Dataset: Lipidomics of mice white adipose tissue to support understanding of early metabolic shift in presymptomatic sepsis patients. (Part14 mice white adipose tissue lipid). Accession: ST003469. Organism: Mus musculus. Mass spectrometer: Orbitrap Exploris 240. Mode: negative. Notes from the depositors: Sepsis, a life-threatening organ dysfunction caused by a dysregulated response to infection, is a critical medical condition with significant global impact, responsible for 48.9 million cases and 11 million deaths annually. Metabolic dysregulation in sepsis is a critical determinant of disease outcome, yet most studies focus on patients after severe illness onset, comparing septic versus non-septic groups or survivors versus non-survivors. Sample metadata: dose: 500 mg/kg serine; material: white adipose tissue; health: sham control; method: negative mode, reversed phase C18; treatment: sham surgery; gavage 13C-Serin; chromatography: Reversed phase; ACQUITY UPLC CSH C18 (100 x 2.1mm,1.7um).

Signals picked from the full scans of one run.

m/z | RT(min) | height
960.133 | 6.13 | 6.5e5
201.071 | 6.13 | 6.2e5
227.494 | 6.13 | 5.8e5
736.494 | 6.13 | 5.4e5
1017.084 | 6.13 | 5.3e5
921.103 | 6.13 | 4.9e5
288.937 | 6.13 | 4.9e5
857.205 | 6.13 | 4.4e5
219.557 | 6.13 | 4.4e5
298.047 | 6.14 | 1.8e6
655.158 | 6.14 | 1.3e6
902.216 | 6.14 | 1.3e6
317.072 | 6.14 | 5.9e5
440.888 | 6.14 | 5.4e5
581.140 | 6.14 | 5.1e5
1020.081 | 6.14 | 4.6e5
219.807 | 6.14 | 4.0e5
461.116 | 6.14 | 3.6e5
219.551 | 6.14 | 3.4e5
953.122 | 6.15 | 2.3e6
879.326 | 6.15 | 1.4e6
243.053 | 6.15 | 1.0e6
219.307 | 6.15 | 5.9e5
912.196 | 6.15 | 5.8e5
219.301 | 6.15 | 4.8e5
315.058 | 6.15 | 4.3e5
994.046 | 6.16 | 1.2e6
931.134 | 6.16 | 1.1e6
979.132 | 6.18 | 1.1e6
946.203 | 6.18 | 8.3e5
911.196 | 6.18 | 5.6e5
930.129 | 6.18 | 4.4e5
944.159 | 6.18 | 4.4e5
1044.121 | 6.18 | 3.7e5
897.152 | 6.19 | 1.9e6
979.078 | 6.19 | 6.1e5
961.137 | 6.19 | 5.1e5
863.162 | 6.20 | 8.5e5
803.197 | 6.20 | 7.8e5
805.196 | 6.20 | 4.9e5
952.174 | 6.21 | 7.9e5
1026.113 | 6.21 | 2.5e5
980.135 | 6.22 | 4.6e5
972.097 | 6.22 | 3.9e5
982.079 | 6.22 | 2.6e5
1019.082 | 6.23 | 3.6e5
989.107 | 6.23 | 2.2e5
249.978 | 6.25 | 2.8e5
754.179 | 6.26 | 3.2e5
639.127 | 6.27 | 1.5e6
750.165 | 6.27 | 8.3e5
773.205 | 6.27 | 3.8e5
768.188 | 6.27 | 3.2e5
667.140 | 6.27 | 2.8e5
508.876 | 6.27 | 2.8e5
755.175 | 6.28 | 1.2e6
742.154 | 6.28 | 4.2e5
868.048 | 6.28 | 3.6e5
747.124 | 6.28 | 2.9e5
1367.350 | 6.30 | 2.0e6
816.069 | 6.30 | 7.0e5
803.141 | 6.30 | 6.4e5
766.094 | 6.30 | 4.6e5
773.145 | 6.30 | 4.2e5
684.212 | 6.30 | 4.0e5
567.087 | 6.30 | 3.2e5
834.116 | 6.30 | 3.1e5
813.192 | 6.30 | 2.7e5
826.099 | 6.30 | 2.4e5
813.032 | 6.31 | 2.0e6
1421.262 | 6.31 | 8.8e5
833.040 | 6.31 | 5.6e5
417.071 | 6.31 | 5.3e5
1420.261 | 6.31 | 4.7e5
807.042 | 6.31 | 4.6e5
831.043 | 6.31 | 4.3e5
842.146 | 6.31 | 3.7e5
843.148 | 6.31 | 3.5e5
835.049 | 6.31 | 3.1e5
771.186 | 6.31 | 2.4e5
749.166 | 6.32 | 1.8e6
731.108 | 6.32 | 8.5e5
773.068 | 6.32 | 6.0e5
751.160 | 6.32 | 4.8e5
806.041 | 6.32 | 4.7e5
769.188 | 6.32 | 4.3e5
758.173 | 6.32 | 4.3e5
389.076 | 6.32 | 3.8e5
878.076 | 6.32 | 3.3e5
339.199 | 6.32 | 3.1e5
846.009 | 6.32 | 3.1e5
803.100 | 6.34 | 1.1e6
805.104 | 6.34 | 8.0e5
1018.019 | 6.34 | 5.0e5
1010.127 | 6.34 | 4.6e5
880.154 | 6.35 | 4.8e5
828.566 | 6.35 | 4.6e5
849.114 | 6.35 | 4.1e5
932.142 | 6.35 | 3.9e5
655.068 | 6.35 | 3.2e5
952.051 | 6.36 | 2.4e6
962.076 | 6.36 | 1.6e6
944.020 | 6.36 | 1.6e6
933.125 | 6.36 | 1.3e6
942.022 | 6.36 | 1.2e6
1028.049 | 6.36 | 6.7e5
1020.019 | 6.36 | 6.2e5
877.129 | 6.36 | 4.3e5
929.132 | 6.36 | 3.8e5
1038.079 | 6.36 | 3.7e5
967.172 | 6.36 | 3.5e5
957.150 | 6.36 | 2.3e5
832.119 | 6.36 | 2.2e5
853.134 | 6.37 | 5.5e5
1009.130 | 6.37 | 4.5e5
1007.148 | 6.37 | 4.1e5
713.146 | 6.37 | 3.1e5
981.077 | 6.38 | 2.2e5
712.492 | 6.39 | 7.7e5
1104.066 | 6.39 | 3.7e5
210.950 | 6.39 | 3.2e5
871.183 | 6.39 | 2.2e5
206.973 | 6.40 | 1.2e6
235.926 | 6.40 | 3.6e5
1102.067 | 6.40 | 3.0e5
1094.036 | 6.40 | 3.0e5
215.868 | 6.40 | 2.8e5
993.051 | 6.40 | 2.4e5
221.025 | 6.40 | 2.2e5
205.840 | 6.41 | 3.5e5
207.837 | 6.41 | 3.3e5
892.085 | 6.41 | 3.1e5
221.842 | 6.41 | 3.0e5
769.148 | 6.43 | 5.3e5
219.845 | 6.43 | 4.4e5
788.073 | 6.43 | 4.0e5
782.039 | 6.43 | 2.5e5
770.013 | 6.43 | 2.1e5
778.044 | 6.44 | 5.5e5
884.053 | 6.44 | 2.5e5
873.159 | 6.44 | 2.4e5
256.955 | 6.45 | 3.3e5
990.025 | 6.46 | 2.2e5
863.163 | 6.49 | 2.1e6
844.146 | 6.49 | 5.0e5
888.051 | 6.49 | 4.3e5
896.083 | 6.50 | 7.6e5
843.069 | 6.50 | 6.7e5
754.176 | 6.50 | 5.4e5
831.042 | 6.51 | 1.1e6
842.146 | 6.51 | 8.1e5
804.141 | 6.51 | 5.1e5
835.114 | 6.51 | 4.7e5
755.174 | 6.52 | 2.3e6
773.068 | 6.52 | 2.1e6
1421.263 | 6.52 | 1.4e6
203.074 | 6.52 | 1.0e6
879.076 | 6.52 | 1.0e6
806.040 | 6.52 | 9.6e5
833.042 | 6.52 | 8.6e5
773.143 | 6.52 | 6.5e5
227.491 | 6.52 | 4.7e5
661.108 | 6.53 | 2.3e6
611.132 | 6.53 | 2.0e6
751.159 | 6.53 | 1.9e6
814.031 | 6.53 | 1.6e6
567.089 | 6.53 | 1.5e6
776.067 | 6.53 | 9.3e5
870.045 | 6.53 | 8.4e5
841.072 | 6.53 | 8.1e5
771.145 | 6.53 | 7.1e5
897.083 | 6.53 | 6.3e5
461.115 | 6.53 | 3.7e5
752.159 | 6.54 | 1.5e6
767.131 | 6.54 | 7.0e5
783.099 | 6.54 | 7.0e5
781.069 | 6.54 | 6.5e5
569.087 | 6.54 | 6.1e5
834.117 | 6.54 | 5.9e5
742.155 | 6.54 | 4.1e5
766.095 | 6.55 | 5.8e5
785.100 | 6.55 | 5.4e5
227.496 | 6.55 | 5.4e5
664.109 | 6.55 | 4.3e5
523.081 | 6.57 | 1.9e6
775.065 | 6.57 | 1.5e6
816.071 | 6.57 | 1.4e6
824.059 | 6.57 | 1.2e6
1420.262 | 6.57 | 1.1e6
826.100 | 6.57 | 1.1e6
868.047 | 6.57 | 9.1e5
568.087 | 6.57 | 7.4e5
843.148 | 6.58 | 9.5e5
878.076 | 6.58 | 8.9e5
753.155 | 6.58 | 7.4e5
725.144 | 6.58 | 6.8e5
880.074 | 6.58 | 6.0e5
818.015 | 6.58 | 5.7e5
201.071 | 6.58 | 5.5e5
721.104 | 6.58 | 4.9e5
372.901 | 6.59 | 3.8e5
849.113 | 6.60 | 8.2e5
875.144 | 6.60 | 3.7e5
844.146 | 6.61 | 6.1e5
898.083 | 6.61 | 3.1e5
899.151 | 6.62 | 4.2e5
571.192 | 6.62 | 2.3e5
880.212 | 6.63 | 5.9e5
590.197 | 6.63 | 2.8e5
546.189 | 6.64 | 2.4e6
953.121 | 6.64 | 1.1e6
550.182 | 6.64 | 6.2e5
556.217 | 6.64 | 4.9e5
569.195 | 6.64 | 3.3e5
310.931 | 6.64 | 2.3e5
744.139 | 6.65 | 2.5e5
1067.115 | 6.65 | 2.3e5
956.125 | 6.66 | 4.8e5
371.066 | 6.66 | 2.4e5
877.125 | 6.67 | 8.0e5
967.173 | 6.67 | 5.6e5
1070.114 | 6.67 | 4.1e5
297.047 | 6.67 | 3.5e5
1095.218 | 6.67 | 2.8e5
1081.151 | 6.69 | 2.8e5
1080.143 | 6.69 | 2.5e5
225.897 | 6.69 | 2.3e5
976.132 | 6.71 | 4.8e5
235.926 | 6.71 | 4.1e5
249.978 | 6.71 | 3.8e5
877.523 | 6.71 | 2.7e5
239.949 | 6.71 | 2.5e5
929.132 | 6.73 | 7.6e5
815.553 | 6.74 | 4.1e5
817.157 | 6.75 | 1.5e6
1008.149 | 6.75 | 1.5e6
962.079 | 6.75 | 1.2e6
968.101 | 6.75 | 1.2e6
966.104 | 6.75 | 1.0e6
947.178 | 6.75 | 9.4e5
727.107 | 6.75 | 8.7e5
959.072 | 6.75 | 7.8e5
956.072 | 6.75 | 7.0e5
961.070 | 6.75 | 3.5e5
933.126 | 6.76 | 1.3e6
952.051 | 6.77 | 2.0e6
944.020 | 6.77 | 9.1e5
942.023 | 6.77 | 7.1e5
217.866 | 6.77 | 2.5e5
738.507 | 6.78 | 1.8e6
850.560 | 6.80 | 6.4e5
1007.148 | 6.83 | 1.7e6
985.045 | 6.83 | 2.1e5
1009.139 | 6.84 | 1.7e6
956.150 | 6.84 | 6.7e5
1038.078 | 6.85 | 8.5e5
1016.036 | 6.85 | 2.4e5
1018.021 | 6.86 | 1.5e6
957.073 | 6.86 | 5.4e5
1020.018 | 6.87 | 2.0e6
782.637 | 6.97 | 1.2e6
1104.066 | 6.98 | 5.7e5
1026.068 | 6.98 | 4.3e5
1094.037 | 6.98 | 3.4e5
1083.146 | 6.98 | 2.8e5
1092.039 | 6.98 | 2.1e5
1102.068 | 6.99 | 5.2e5
967.173 | 6.99 | 3.2e5
877.124 | 7.00 | 4.1e5
1112.096 | 7.02 | 2.2e5
834.528 | 7.05 | 1.9e6
207.837 | 7.06 | 4.9e5
297.047 | 7.13 | 4.0e5
948.070 | 7.13 | 3.0e5
920.166 | 7.15 | 4.6e5
956.107 | 7.15 | 2.8e5
371.066 | 7.15 | 2.5e5
886.060 | 7.16 | 2.4e6
930.199 | 7.16 | 4.0e5
911.062 | 7.16 | 2.5e5
957.098 | 7.16 | 2.4e5
855.136 | 7.16 | 2.3e5
203.087 | 7.16 | 2.2e5
815.232 | 7.17 | 6.9e5
863.160 | 7.17 | 6.5e5
864.162 | 7.17 | 6.1e5
859.198 | 7.17 | 6.0e5
727.107 | 7.17 | 5.1e5
776.544 | 7.17 | 4.7e5
894.088 | 7.17 | 3.5e5
901.244 | 7.17 | 3.1e5
904.127 | 7.17 | 2.9e5
944.020 | 7.17 | 2.5e5
854.141 | 7.17 | 2.5e5
817.158 | 7.18 | 1.0e6
933.133 | 7.18 | 3.4e5
912.118 | 7.19 | 2.2e5
946.072 | 7.20 | 2.3e5
893.154 | 7.21 | 9.8e5
803.103 | 7.21 | 3.2e5
919.094 | 7.21 | 2.3e5
952.051 | 7.22 | 3.4e5
1028.052 | 7.22 | 3.0e5
885.550 | 7.23 | 1.1e6
1030.048 | 7.24 | 3.3e5
1009.142 | 7.25 | 3.3e5
1008.148 | 7.25 | 3.1e5
966.104 | 7.28 | 6.4e5
956.072 | 7.28 | 4.1e5
976.134 | 7.28 | 2.7e5
969.102 | 7.29 | 4.3e5
762.507 | 7.30 | 1.4e6
894.547 | 7.31 | 2.7e5
992.069 | 7.32 | 2.4e5
229.921 | 7.33 | 2.4e5
205.840 | 7.36 | 5.4e5
207.837 | 7.36 | 5.2e5
221.842 | 7.36 | 4.9e5
215.868 | 7.36 | 4.6e5
217.866 | 7.36 | 2.8e5
341.049 | 7.38 | 2.3e5
746.512 | 7.38 | 2.2e5
219.845 | 7.40 | 7.0e5
904.000 | 7.45 | 4.6e5
964.046 | 7.45 | 3.1e5
912.029 | 7.46 | 7.4e5
914.027 | 7.48 | 9.4e5
203.082 | 7.48 | 4.2e5
968.083 | 7.49 | 2.1e6
920.082 | 7.49 | 1.2e6
972.080 | 7.49 | 7.9e5
945.083 | 7.49 | 7.1e5
749.580 | 7.49 | 5.5e5
1001.093 | 7.49 | 3.6e5
902.000 | 7.49 | 2.5e5
916.113 | 7.49 | 2.4e5
930.114 | 7.50 | 1.0e6
671.099 | 7.50 | 6.3e5
946.155 | 7.50 | 5.5e5
949.088 | 7.50 | 2.6e5
918.205 | 7.50 | 2.5e5
788.523 | 7.51 | 2.0e6
937.102 | 7.51 | 1.5e6
653.087 | 7.51 | 9.2e5
892.171 | 7.51 | 7.4e5
945.019 | 7.51 | 7.1e5
580.495 | 7.51 | 6.4e5
982.085 | 7.51 | 4.4e5
981.062 | 7.51 | 2.9e5
952.049 | 7.52 | 1.5e6
893.158 | 7.52 | 1.5e6
852.575 | 7.52 | 1.2e6
203.087 | 7.52 | 1.0e6
859.185 | 7.52 | 9.8e5
203.074 | 7.52 | 4.3e5
804.105 | 7.52 | 2.9e5
227.492 | 7.52 | 2.3e5
820.153 | 7.53 | 1.3e6
942.021 | 7.53 | 8.3e5
853.134 | 7.53 | 4.2e5
909.149 | 7.53 | 3.9e5
811.126 | 7.53 | 3.8e5
880.153 | 7.53 | 3.0e5
858.187 | 7.53 | 2.6e5
521.083 | 7.53 | 2.4e5
567.088 | 7.53 | 2.2e5
901.179 | 7.54 | 5.3e5
654.089 | 7.54 | 4.9e5
1000.091 | 7.54 | 3.6e5
920.204 | 7.54 | 2.3e5
810.528 | 7.55 | 1.2e6
955.049 | 7.55 | 1.0e6
861.184 | 7.55 | 7.7e5
655.089 | 7.55 | 3.4e5
931.157 | 7.55 | 2.3e5
887.109 | 7.55 | 2.3e5
951.180 | 7.56 | 1.5e6
821.151 | 7.56 | 7.8e5
954.121 | 7.56 | 6.3e5
750.133 | 7.56 | 5.9e5
856.132 | 7.56 | 3.0e5
881.154 | 7.56 | 2.9e5
962.081 | 7.57 | 8.5e5
731.105 | 7.57 | 3.0e5
201.071 | 7.57 | 2.8e5
953.120 | 7.58 | 6.1e5
854.522 | 7.58 | 2.9e5
685.150 | 7.59 | 6.0e5
870.547 | 7.61 | 1.6e6
858.119 | 7.61 | 2.8e5
993.486 | 7.61 | 2.7e5
683.172 | 7.61 | 2.2e5
879.120 | 7.61 | 2.2e5
932.516 | 7.62 | 8.2e5
1000.504 | 7.62 | 5.3e5
792.531 | 7.62 | 4.9e5
967.174 | 7.62 | 3.2e5
819.549 | 7.62 | 2.6e5
1062.476 | 7.62 | 2.5e5
1068.493 | 7.62 | 2.3e5
